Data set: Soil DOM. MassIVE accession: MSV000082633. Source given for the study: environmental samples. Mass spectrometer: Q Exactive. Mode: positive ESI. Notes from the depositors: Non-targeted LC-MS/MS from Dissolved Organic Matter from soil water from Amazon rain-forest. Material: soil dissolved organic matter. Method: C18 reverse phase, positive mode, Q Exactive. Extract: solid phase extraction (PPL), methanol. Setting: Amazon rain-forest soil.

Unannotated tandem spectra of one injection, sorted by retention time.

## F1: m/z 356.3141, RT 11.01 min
MAJOR (> 30 %): [95.085 109.101 127.111 175.147 193.158 212.200 228.195]
MODERATE (5–30 %): [81.070 83.085 97.101 111.116 177.163 195.173 356.315]

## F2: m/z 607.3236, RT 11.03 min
MAJOR (> 30 %): [161.132 189.127 575.298]
MODERATE (5–30 %): [119.085 203.142 217.158 229.122 279.173 307.167 323.163 525.260 557.286 589.314 607.322]

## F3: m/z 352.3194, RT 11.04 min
MAJOR (> 30 %): [81.070 95.085 109.101 335.293]
MODERATE (5–30 %): [83.085 93.070 97.101 107.085 121.101 123.116 135.116 149.132 317.282 352.320]

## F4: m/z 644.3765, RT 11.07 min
MAJOR (> 30 %): [347.184 391.173 627.350]
MODERATE (5–30 %): [157.101 159.116 161.132 185.132 187.147 203.142 231.137 315.158 359.150 577.316 595.326]

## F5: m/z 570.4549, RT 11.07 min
MAJOR (> 30 %): [89.059 133.085]
MODERATE (5–30 %): [85.101 87.044 177.111 227.200 371.227 553.425]
MINOR (≤ 5 %): [107.070 117.090 183.210 233.154 271.261 283.173]

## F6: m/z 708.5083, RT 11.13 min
MAJOR (> 30 %): [439.202 495.264 551.327 607.388 663.452]
MODERATE (5–30 %): [327.077 383.140]
MINOR (≤ 5 %): [91.913 174.172 218.759 526.407]

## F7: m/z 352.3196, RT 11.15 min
MAJOR (> 30 %): [81.070 95.085 109.101 121.101 317.282 335.292]
MODERATE (5–30 %): [83.085 93.069 107.085 123.116 135.116 137.132 149.132 334.310]

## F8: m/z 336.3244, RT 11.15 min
MAJOR (> 30 %): [81.070 83.085 95.085 97.101 109.101 121.101 123.116 135.116 301.287 319.298 336.324]
MODERATE (5–30 %): [107.085 111.116 133.101]

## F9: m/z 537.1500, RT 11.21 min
MAJOR (> 30 %): [281.294 282.278]
MODERATE (5–30 %): [91.057 299.061 299.305 355.067]
MINOR (≤ 5 %): [91.912 491.794 509.811]

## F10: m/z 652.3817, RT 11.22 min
MAJOR (> 30 %): [575.298]
MODERATE (5–30 %): [161.132 175.111 203.143 229.121 323.127 341.137 525.263 543.276 557.287]
MINOR (≤ 5 %): [189.126 201.126 217.158 323.163]

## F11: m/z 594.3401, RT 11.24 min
MAJOR (> 30 %): [159.116 161.132 545.287 577.313]
MODERATE (5–30 %): [105.069 111.044 119.085 133.101 187.111 187.147 193.048 273.111 273.183 527.277]

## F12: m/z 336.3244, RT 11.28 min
MAJOR (> 30 %): [81.070 83.085 95.085 97.101 109.101 121.101 301.287 319.298 336.326]
MODERATE (5–30 %): [107.085 123.116 133.100 135.116 147.116]

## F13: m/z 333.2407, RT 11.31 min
MAJOR (> 30 %): [255.209 273.219 301.215]
MODERATE (5–30 %): [95.085 109.101 133.100 149.132 159.116 173.132 175.147 185.133 199.148 271.205 283.203]

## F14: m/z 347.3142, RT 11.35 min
MAJOR (> 30 %): [89.059 151.096]
MODERATE (5–30 %): [85.101 133.086]
MINOR (≤ 5 %): [83.085 88.031 97.101 118.994]

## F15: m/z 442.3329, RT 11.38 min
MAJOR (> 30 %): [81.070 83.085 95.085 97.101 109.101 301.287 319.298 336.324]
MODERATE (5–30 %): [121.101 123.116 133.101 135.116 147.116 393.281]

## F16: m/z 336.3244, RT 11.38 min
MAJOR (> 30 %): [81.070 83.085 95.085 97.101 109.101 121.101 123.116 301.287 319.298 336.324]
MODERATE (5–30 %): [107.085 133.101 135.116 147.116]

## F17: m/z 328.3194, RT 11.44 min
MAJOR (> 30 %): [311.293 328.319]
MODERATE (5–30 %): [81.070 83.085 85.101 95.085 97.101 109.101 310.309]
MINOR (≤ 5 %): [111.116 123.116 137.131 264.873 296.294]

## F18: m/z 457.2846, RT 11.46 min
MAJOR (> 30 %): [345.161 401.222]
MODERATE (5–30 %): [289.098 457.284]
MINOR (≤ 5 %): [98.133 140.972 193.143]

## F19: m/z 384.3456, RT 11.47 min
MAJOR (> 30 %): [321.314 338.340]
MODERATE (5–30 %): [81.070 83.085 95.085 97.101 109.101 111.080 111.116 114.091 121.101 135.116 149.132 303.303]

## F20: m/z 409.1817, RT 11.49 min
MAJOR (> 30 %): [116.052 172.115]
MODERATE (5–30 %): [204.087]
MINOR (≤ 5 %): [89.042 128.143 130.068]

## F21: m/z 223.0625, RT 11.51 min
MAJOR (> 30 %): [112.966 140.961 158.972 223.063]
MODERATE (5–30 %): [130.977 131.048]

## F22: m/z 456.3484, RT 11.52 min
MAJOR (> 30 %): [81.070 83.085 95.085 97.101 109.101 121.101 123.116 301.287 319.298 336.324 407.296]
MODERATE (5–30 %): [93.070 133.101 135.116]

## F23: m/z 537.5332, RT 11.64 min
MAJOR (> 30 %): [281.294 282.278]
MODERATE (5–30 %): [299.304 537.534]
MINOR (≤ 5 %): [310.309]

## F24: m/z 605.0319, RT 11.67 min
MAJOR (> 30 %): [135.026 167.993 302.011]
MODERATE (5–30 %): [91.054 166.997]
MINOR (≤ 5 %): [134.018 191.994 193.000 197.949 270.039 319.879 333.983]

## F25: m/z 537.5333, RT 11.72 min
MAJOR (> 30 %): [281.294 282.278]
MODERATE (5–30 %): [299.304 537.533]

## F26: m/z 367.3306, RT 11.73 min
MAJOR (> 30 %): [81.070 95.085 109.101 349.320 367.332]
MODERATE (5–30 %): [83.085 93.069 97.101 123.116 168.174 225.195 332.295 333.277 335.293]

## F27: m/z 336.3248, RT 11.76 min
MAJOR (> 30 %): [81.070 83.085 95.085 97.101 109.101 121.101 123.116 301.288 319.298 336.325]
MODERATE (5–30 %): [93.070 107.085 133.101 135.116]

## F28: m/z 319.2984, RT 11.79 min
MAJOR (> 30 %): [81.070 95.085 109.101 319.298]
MODERATE (5–30 %): [93.070 97.101 121.101 123.117 135.116 137.132 301.288]
MINOR (≤ 5 %): [79.054 119.085 193.192]

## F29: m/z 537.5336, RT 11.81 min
MAJOR (> 30 %): [281.294 282.278]
MODERATE (5–30 %): [299.304 537.530]
MINOR (≤ 5 %): [310.308]

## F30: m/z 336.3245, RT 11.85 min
MAJOR (> 30 %): [81.070 83.085 95.085 97.101 109.101 121.101 123.116 301.287 319.298 336.325]
MODERATE (5–30 %): [93.070 107.085 133.101 135.116]

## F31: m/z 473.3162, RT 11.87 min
MAJOR (> 30 %): [305.129 361.192 417.253]
MODERATE (5–30 %): [249.067 473.316]

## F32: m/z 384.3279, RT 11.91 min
MAJOR (> 30 %): [81.070 83.085 95.085 97.101 109.101 121.101 123.116 301.287 319.298 336.325]
MODERATE (5–30 %): [93.070 133.101 135.116 384.327]

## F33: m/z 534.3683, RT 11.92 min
MAJOR (> 30 %): [321.124 377.186 433.249 489.311]
MODERATE (5–30 %): [265.061]
MINOR (≤ 5 %): [534.368]

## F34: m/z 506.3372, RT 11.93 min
MAJOR (> 30 %): [321.124 377.186 433.249 489.311]
MODERATE (5–30 %): [171.013 265.061]
MINOR (≤ 5 %): [174.127 239.112 471.366]

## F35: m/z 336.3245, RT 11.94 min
MAJOR (> 30 %): [81.070 83.085 95.085 97.101 109.101 121.101 123.116 301.287 319.298 336.324]
MODERATE (5–30 %): [107.085 133.101 135.116 147.116]

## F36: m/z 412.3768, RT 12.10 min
MAJOR (> 30 %): [226.180]
MODERATE (5–30 %): [81.070 107.085 163.147 180.174 181.158 245.173]
MINOR (≤ 5 %): [83.085 95.085 97.101 173.132 198.185 208.169 227.164]

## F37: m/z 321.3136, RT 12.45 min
MAJOR (> 30 %): [83.085 95.085 97.101 321.314]
MODERATE (5–30 %): [81.070 93.070 107.085 109.101 111.116 121.101 123.116 135.116 149.132 303.303]

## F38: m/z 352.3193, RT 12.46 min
MAJOR (> 30 %): [81.070 95.085 109.101 335.293]
MODERATE (5–30 %): [83.085 93.070 97.101 107.085 121.101 123.116 133.101 135.116 317.282 352.322]

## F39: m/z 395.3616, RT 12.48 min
MAJOR (> 30 %): [377.351 395.362]
MODERATE (5–30 %): [81.070 93.070 95.085 109.101 121.101 168.174 236.200 253.226 343.298 360.325 361.309 378.335]

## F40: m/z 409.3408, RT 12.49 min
MAJOR (> 30 %): [81.070 83.085 95.085 97.101 109.101 334.309 346.309 362.304]
MODERATE (5–30 %): [93.070 107.085 121.101 123.116 318.313 392.314]

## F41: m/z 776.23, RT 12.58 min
MAJOR (> 30 %): [91.057 167.055 285.008 299.060 355.069 359.027]
MODERATE (5–30 %): [149.044 223.063 225.042 268.977 303.019 371.100 373.080 429.087]

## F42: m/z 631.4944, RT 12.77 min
MAJOR (> 30 %): [418.249 474.311 530.374 586.436]
MODERATE (5–30 %): [306.123 362.187]
MINOR (≤ 5 %): [250.061 282.159 418.206]

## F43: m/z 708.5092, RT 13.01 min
MAJOR (> 30 %): [383.139 439.202 495.264 551.325 607.387 663.452]
MODERATE (5–30 %): [227.199 327.077]
MINOR (≤ 5 %): [164.024 613.318]

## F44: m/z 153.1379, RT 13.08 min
MAJOR (> 30 %): [153.138]
MODERATE (5–30 %): [89.002 112.017 117.959]
MINOR (≤ 5 %): [79.996 98.007 100.014 101.011 118.967 135.969 140.975]

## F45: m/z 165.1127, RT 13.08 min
MAJOR (> 30 %): [83.060 148.086 165.113]
MODERATE (5–30 %): [107.060 124.086]
MINOR (≤ 5 %): [123.091 125.070 147.091]

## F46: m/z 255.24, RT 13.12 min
MAJOR (> 30 %): [130.159 255.242]
MODERATE (5–30 %): [156.138]
MINOR (≤ 5 %): [83.085 100.075]

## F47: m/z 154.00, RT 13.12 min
MAJOR (> 30 %): [89.002 90.000 101.011 113.016]
MODERATE (5–30 %): [95.060 98.007 99.006 110.016 112.966 112.978 117.959 119.957 130.988 137.967]
